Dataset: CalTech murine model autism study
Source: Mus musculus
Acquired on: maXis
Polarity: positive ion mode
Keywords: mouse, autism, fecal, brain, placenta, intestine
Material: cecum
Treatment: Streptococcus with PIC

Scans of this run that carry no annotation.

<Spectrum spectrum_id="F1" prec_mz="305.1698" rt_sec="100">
<mz>84.0816 86.0610 86.0958 120.0773 129.1012 130.0502 144.1065 158.1184 251.1544 263.1425 303.0957 303.1323 303.1733 305.1707</mz>
<h>38 40 93 39 64 43 39 40 49 44 48 64 58 100</h>
</Spectrum>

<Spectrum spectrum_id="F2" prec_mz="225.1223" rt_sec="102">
<mz>84.0806 116.0700 120.0819 129.0677 136.0658 147.1152 161.1046 163.0719 179.1078 180.1002 188.0771 194.1105 197.1114 225.1257</mz>
<h>100 65 60 46 55 47 60 67 58 54 50 46 46 88</h>
</Spectrum>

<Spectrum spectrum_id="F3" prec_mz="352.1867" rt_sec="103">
<mz>120.0816 136.0738 143.1180 166.0827 171.1132 175.1204 180.1047 187.0697 245.1323 336.1019 350.1477 350.1878 350.2063 352.1820</mz>
<h>39 38 47 43 67 44 42 42 34 33 60 77 67 100</h>
</Spectrum>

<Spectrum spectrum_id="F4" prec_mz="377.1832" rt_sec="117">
<mz>102.0555 114.0664 120.0802 125.0697 133.0518 146.0618 205.0945 229.1193 263.1400 301.1197 360.1582 375.1489 375.1737 377.1831</mz>
<h>27 30 28 20 24 26 24 23 36 47 36 34 38 100</h>
</Spectrum>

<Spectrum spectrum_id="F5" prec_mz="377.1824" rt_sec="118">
<mz>86.0990 120.0803 169.1358 181.0561 205.0950 212.1032 229.0933 263.1397 277.1247 330.1323 358.1833 375.1222 375.1898 377.1857</mz>
<h>24 46 29 24 30 40 24 33 27 38 27 26 60 100</h>
</Spectrum>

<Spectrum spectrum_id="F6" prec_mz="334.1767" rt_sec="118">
<mz>86.0986 116.0728 120.0835 149.0657 156.0790 173.1281 185.1320 201.1207 263.1383 289.2043 332.1577 332.2131 332.6572 334.1793</mz>
<h>35 38 37 23 53 26 34 30 34 42 55 45 27 100</h>
</Spectrum>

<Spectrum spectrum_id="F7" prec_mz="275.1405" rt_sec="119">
<mz>86.0972 103.0536 146.0588 146.1166 148.0555 153.0770 168.0771 184.0740 188.0689 193.1254 210.1500 255.1254 265.1453 275.1426</mz>
<h>20 19 14 20 13 17 14 17 13 15 18 22 14 100</h>
</Spectrum>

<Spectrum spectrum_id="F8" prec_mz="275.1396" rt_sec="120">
<mz>84.0821 86.0964 156.0779 178.0891 185.0701 205.0977 205.1241 211.0865 214.1412 228.1265 232.0986 242.1514 260.0891 275.1381</mz>
<h>11 9 10 14 8 9 8 10 8 7 11 10 11 100</h>
</Spectrum>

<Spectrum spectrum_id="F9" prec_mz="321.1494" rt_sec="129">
<mz>120.0795 123.0439 129.1000 147.0789 149.0601 150.0648 157.0957 167.0890 173.0950 191.0880 192.0867 255.0988 319.1551 319.1814</mz>
<h>15 18 25 24 100 10 10 11 35 23 15 24 12 11</h>
</Spectrum>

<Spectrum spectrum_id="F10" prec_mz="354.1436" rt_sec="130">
<mz>150.0556 152.0581 156.0784 159.0977 159.1158 249.0962 263.1224 275.1154 280.1188 345.1456 352.1551 352.2026 352.2275 354.1430</mz>
<h>27 16 18 20 21 21 20 25 19 18 15 24 19 100</h>
</Spectrum>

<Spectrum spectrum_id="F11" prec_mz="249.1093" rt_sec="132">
<mz>84.0804 115.0914 118.0893 120.0803 136.0728 163.0869 189.1059 195.0864 213.0950 216.1504 225.0863 230.2080 239.1406 249.1102</mz>
<h>2 2 2 3 2 2 2 2 2 2 2 2 2 100</h>
</Spectrum>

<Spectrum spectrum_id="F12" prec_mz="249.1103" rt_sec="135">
<mz>118.0812 120.0807 122.0996 146.0608 147.0462 155.1168 163.0939 188.0730 206.0855 215.1137 225.0895 227.1438 228.1013 249.1083</mz>
<h>17 100 19 21 17 29 22 25 42 25 26 22 17 65</h>
</Spectrum>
